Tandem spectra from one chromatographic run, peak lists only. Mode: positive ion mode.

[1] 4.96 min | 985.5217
m/z  intensidad
73.023  5
80.049  6
87.037  14
89.053  50
102.060  20
113.050  5
115.065  3
117.081  8
124.071  28
131.060  9
133.075  100
134.078  6
144.066  4
146.083  22
155.087  13
159.089  4
166.078  4
168.094  10
175.083  8
177.098  50
178.102  4
188.089  3
190.106  4
199.110  7
219.105  4
221.121  15
265.143  5

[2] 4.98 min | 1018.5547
m/z  intensidad
73.024  4
80.050  5
87.039  13
89.054  45
102.062  18
113.053  5
115.068  4
117.083  8
124.073  25
131.062  9
133.078  100
134.082  6
144.068  7
146.085  21
155.090  12
159.092  5
161.108  4
166.081  6
168.097  9
175.086  8
177.102  50
178.105  4
188.092  4
190.109  6
199.114  5
210.104  3
219.109  4
221.125  15
243.139  4
265.149  6

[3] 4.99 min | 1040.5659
m/z  intensidad
73.025  4
80.050  5
87.039  13
89.054  45
102.062  15
113.053  5
115.068  4
117.084  10
124.074  23
131.062  9
133.078  100
134.081  6
144.069  8
146.085  18
155.091  11
157.077  4
159.093  5
161.108  3
166.080  8
168.097  9
175.086  10
177.102  52
178.105  4
188.093  7
190.110  5
199.114  7
210.104  4
219.109  4
221.125  16
232.116  4
265.149  6
309.173  3

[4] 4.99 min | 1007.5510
m/z  intensidad
73.025  4
80.049  5
87.039  16
89.054  52
102.061  22
113.053  5
115.068  4
117.083  9
124.074  30
131.063  10
133.078  100
134.081  8
144.068  7
146.086  24
155.090  14
159.093  6
161.108  3
166.081  6
168.097  12
175.086  11
177.102  56
178.104  4
188.092  4
190.110  4
199.114  6
210.104  3
221.125  14
243.137  3
265.149  4

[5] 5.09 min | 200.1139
m/z  intensidad
80.052  3
106.069  17
107.077  13
108.048  16
109.056  100
110.060  7
174.980  4
176.986  3
185.088  8
200.115  39

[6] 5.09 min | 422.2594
m/z  intensidad
108.084  3
130.069  100
131.073  12
168.108  32
169.110  4
180.108  24
233.124  3
293.196  10

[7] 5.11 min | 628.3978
m/z  intensidad
73.031  20
80.058  15
87.047  28
89.063  73
101.063  9
102.071  36
115.080  8
117.095  7
124.085  40
131.072  7
133.091  100
134.094  7
137.068  7
144.082  25
146.099  27
155.105  8
166.096  19
168.114  9
174.080  6
175.097  8
177.118  52
178.122  5
188.110  11
196.093  5
199.101  4
210.124  7
219.127  5
221.146  13
232.138  7
251.088  6
277.105  5
437.249  5
481.279  6
525.304  5
569.336  6
613.361  7

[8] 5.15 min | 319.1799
m/z  intensidad
91.052  5
93.068  5
107.081  10
109.099  10
119.081  6
121.097  8
123.040  6
125.093  6
135.077  10
137.093  6
145.100  5
149.018  5
149.091  16
159.112  8
161.095  5
163.104  9
165.086  100
166.087  9
173.090  6
175.071  6
175.109  6
177.084  12
189.083  18
190.092  6
191.101  13
203.101  47
204.104  7
205.116  6
217.117  7
243.052  6
245.145  7
255.162  6
263.078  6
273.177  6
283.164  12
301.166  6

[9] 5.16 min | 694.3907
m/z  intensidad
73.026  15
80.053  11
87.041  21
89.057  65
101.057  23
102.064  30
115.071  23
117.087  6
124.077  35
131.064  7
133.082  100
134.085  7
137.059  7
144.073  27
146.089  22
155.094  8
159.096  5
166.085  26
168.102  10
175.089  6
177.106  54
178.110  6
188.097  16
190.115  5
210.111  11
221.131  14
232.122  7
251.073  6
254.135  6
265.156  5
481.246  5
569.296  6
613.321  5
657.349  5
692.371  6
692.572  4

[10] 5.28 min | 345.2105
m/z  intensidad
105.033  6
123.053  4
146.057  30
147.053  21
158.057  4
160.060  5
161.067  12
162.052  8
163.074  4
170.055  6
172.037  7
184.071  10
185.071  6
187.083  10
189.062  4
199.086  3
201.063  5
201.098  5
205.057  8
206.064  18
207.072  6
215.077  4
216.062  7
219.073  20
284.195  40
285.191  100
286.193  18
299.205  6
310.175  3
327.199  3
345.210  36

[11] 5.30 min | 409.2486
m/z  intensidad
105.064  4
108.077  3
109.096  6
119.082  5
121.100  4
123.042  4
123.079  3
131.081  3
135.080  4
145.101  6
147.077  3
147.115  6
149.012  3
154.085  3
159.114  6
161.128  4
165.086  3
173.135  3
180.100  11
201.127  3
219.132  3
223.130  3
227.052  5
242.073  3
245.068  4
263.075  3
269.129  5
285.109  3
347.149  5
355.263  5
365.160  5
383.170  10
384.170  7
385.171  4
407.236  14
409.249  100

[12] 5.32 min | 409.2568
m/z  intensidad
105.070  3
107.087  3
119.085  3
121.098  2
125.095  2
133.103  2
143.081  2
147.117  4
157.099  2
159.114  2
161.135  2
163.112  2
168.102  3
180.104  5
191.105  2
205.122  2
217.120  2
224.055  2
229.076  3
257.053  2
257.109  3
259.085  2
263.080  3
269.137  4
299.141  2
303.172  2
329.253  2
339.183  2
365.160  3
366.173  2
369.184  2
383.178  3
384.178  3
397.145  3
407.242  12
409.255  100

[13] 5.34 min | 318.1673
m/z  intensidad
95.085  4
105.036  6
120.085  3
121.093  6
138.094  11
149.063  8
150.067  5
170.055  5
180.106  100
181.109  9
198.086  4
206.055  15
207.059  5
222.050  5
224.064  35
240.059  6
242.077  45
243.078  5

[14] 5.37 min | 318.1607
m/z  intensidad
79.056  3
81.071  4
119.082  5
120.080  10
121.090  5
123.045  4
126.092  3
133.102  3
137.060  16
138.063  3
138.092  4
149.060  9
150.062  4
180.102  100
181.103  6
198.081  4
206.049  19
207.056  4
222.045  4
224.060  37
225.065  3
240.053  5
242.070  39
243.072  5
247.085  4

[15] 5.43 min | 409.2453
m/z  intensidad
81.067  1
105.067  1
107.082  1
119.082  1
123.077  1
125.092  1
133.097  1
135.114  1
145.096  1
147.076  1
147.113  1
151.071  1
161.130  1
171.114  1
175.105  1
187.142  1
209.115  1
223.124  1
229.070  1
245.053  1
247.077  2
261.090  1
263.074  1
269.129  4
270.131  1
283.144  1
285.094  1
335.184  1
351.172  1
353.194  1
367.169  2
371.203  1
385.179  2
389.214  1
407.230  4
409.246  100

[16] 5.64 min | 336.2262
m/z  intensidad
86.099  9
95.086  7
105.073  4
107.084  6
119.087  8
121.100  7
123.045  24
131.089  4
133.103  5
135.115  4
137.099  3
144.092  3
145.102  3
163.149  5
171.035  3
176.145  8
197.013  4
197.136  3
209.134  4
215.025  4
217.077  4
223.153  4
224.199  3
225.116  4
231.090  5
245.070  6
257.107  3
259.125  3
301.115  4
319.147  4
334.242  100
336.226  26

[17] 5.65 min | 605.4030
m/z  intensidad
89.060  49
102.069  16
124.081  27
133.087  74
144.079  32
166.092  22
177.114  50
188.106  16
227.129  15
309.262  18
325.255  14
335.226  20
355.268  28
371.260  15
373.277  15
392.253  24
400.249  45
400.752  33
401.258  38
401.758  13
409.254  100
409.758  51
410.258  27
410.762  13
417.253  18
418.261  40
418.760  23
426.257  71
426.759  50
427.259  19
445.231  54
446.233  15
447.246  19
602.370  13
603.355  43
603.390  49

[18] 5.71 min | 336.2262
m/z  intensidad
69.071  4
79.057  3
86.097  23
93.070  5
105.071  3
112.078  6
123.045  30
123.081  4
124.049  3
135.078  3
145.105  4
147.118  6
149.062  5
149.132  5
159.117  5
163.117  4
165.092  19
165.126  3
172.946  5
179.069  4
183.107  4
190.162  7
195.100  3
208.137  4
209.064  3
231.056  4
243.094  4
245.070  5
245.157  4
247.092  6
261.102  4
263.087  4
269.111  3
301.102  4
334.241  100
336.227  18

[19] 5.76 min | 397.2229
m/z  intensidad
93.068  10
95.084  10
105.070  10
107.086  18
119.085  11
121.102  9
123.120  9
125.097  13
133.102  15
135.118  11
137.061  28
149.062  9
161.135  11
177.058  19
189.124  10
191.109  9
193.122  11
201.154  9
229.076  10
243.058  9
245.069  11
247.085  14
259.121  20
287.049  13
335.189  15
347.177  17
351.188  24
353.203  30
354.211  11
369.196  15
371.213  40
394.268  9
395.119  9
395.209  20
395.247  36
397.224  100

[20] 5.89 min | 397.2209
m/z  intensidad
91.052  8
93.071  9
95.086  14
107.085  10
109.104  8
121.101  11
133.101  10
135.083  8
135.115  8
145.102  12
147.116  11
157.101  10
163.148  8
211.069  12
217.074  8
229.077  17
231.093  16
232.102  8
243.090  10
247.088  27
261.104  12
263.082  11
269.108  9
273.104  9
285.103  11
287.115  11
335.189  11
351.183  16
353.197  18
354.205  10
369.198  33
371.214  23
373.227  16
395.242  23
395.275  12
397.224  100

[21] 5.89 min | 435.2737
m/z  intensidad
95.084  3
105.070  3
119.086  5
133.101  7
135.083  3
135.116  4
145.102  4
147.115  5
151.114  4
159.117  6
161.131  3
201.164  4
229.076  6
231.091  4
247.088  14
269.105  5
273.103  5
273.225  3
275.133  4
285.101  4
331.227  11
332.227  4
333.175  5
335.186  3
347.150  3
351.188  9
365.165  8
369.195  15
371.215  3
373.236  6
375.253  18
376.258  4
432.252  3
433.184  3
433.257  77
435.273  100

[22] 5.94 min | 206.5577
m/z  intensidad
77.039  19
95.050  18
105.035  99
106.039  12
117.001  12
160.991  26
179.002  75
180.007  4
184.002  4
197.013  100
198.016  5

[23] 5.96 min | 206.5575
m/z  intensidad
77.039  16
95.049  12
105.034  100
106.039  5
117.002  9
160.992  29
179.002  70
180.006  6
181.034  4
197.013  90
198.017  7

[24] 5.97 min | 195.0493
m/z  intensidad
77.039  19
95.049  20
105.034  100
106.042  8
107.046  12
117.002  12
135.044  6
160.992  17
165.995  11
179.002  64
184.005  9

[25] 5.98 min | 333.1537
m/z  intensidad
105.034  44
106.037  4
149.060  100
150.063  12
160.991  3
179.002  7
197.013  11
215.023  14

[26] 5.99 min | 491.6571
m/z  intensidad
105.033  43
106.037  3
149.060  65
150.063  7
179.002  5
197.013  8
215.023  9
267.055  8
285.065  8
334.097  100
335.100  13
345.065  4
371.081  15
372.085  3
389.091  9
475.107  35
476.111  10

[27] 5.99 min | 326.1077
m/z  intensidad
77.039  4
95.049  6
105.033  88
106.037  7
149.060  100
150.064  8
181.036  6
199.046  16
207.053  4
225.060  12
303.071  4

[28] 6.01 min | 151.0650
m/z  intensidad
77.039  25
95.049  29
105.035  100
106.038  13
149.060  14

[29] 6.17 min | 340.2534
m/z  intensidad
79.054  19
95.087  27
105.031  34
105.070  14
107.086  19
121.101  13
123.116  13
131.083  21
135.116  18
149.131  15
163.075  22
179.003  22
189.044  16
189.111  14
193.121  13
196.103  13
197.010  16
215.021  45
215.057  12
225.082  13
227.060  17
245.067  36
247.083  29
263.076  31
282.116  13
283.085  27
285.061  18
287.114  12
301.092  15
333.169  15
335.189  21
337.228  16
338.111  27
338.237  100
338.276  14
340.253  65

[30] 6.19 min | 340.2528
m/z  intensidad
93.067  14
95.085  18
105.033  46
107.085  12
119.083  16
121.101  20
125.058  13
135.084  17
145.100  16
149.097  13
151.114  16
163.075  32
163.111  13
217.075  14
229.077  19
231.084  12
241.077  12
245.067  27
247.083  25
261.101  14
269.106  15
337.208  15
338.108  54
338.237  64
340.252  100

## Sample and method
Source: Homo sapiens
MS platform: impact
Study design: Untargeted LC-MS/MS metabolomics of human urine and stool samples from people with type 1 diabetes and non-diabetic controls, with normal or overweight status. The design supports comparing disease groups and body-weight groups.
Run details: material: Urine; method: C18 RP-UHPLC, positive mode, Bruker Maxis Impact
Title: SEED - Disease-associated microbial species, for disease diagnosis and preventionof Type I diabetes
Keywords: SEED Grants, GNPS, Metabolomics, Type 1 Diabetes
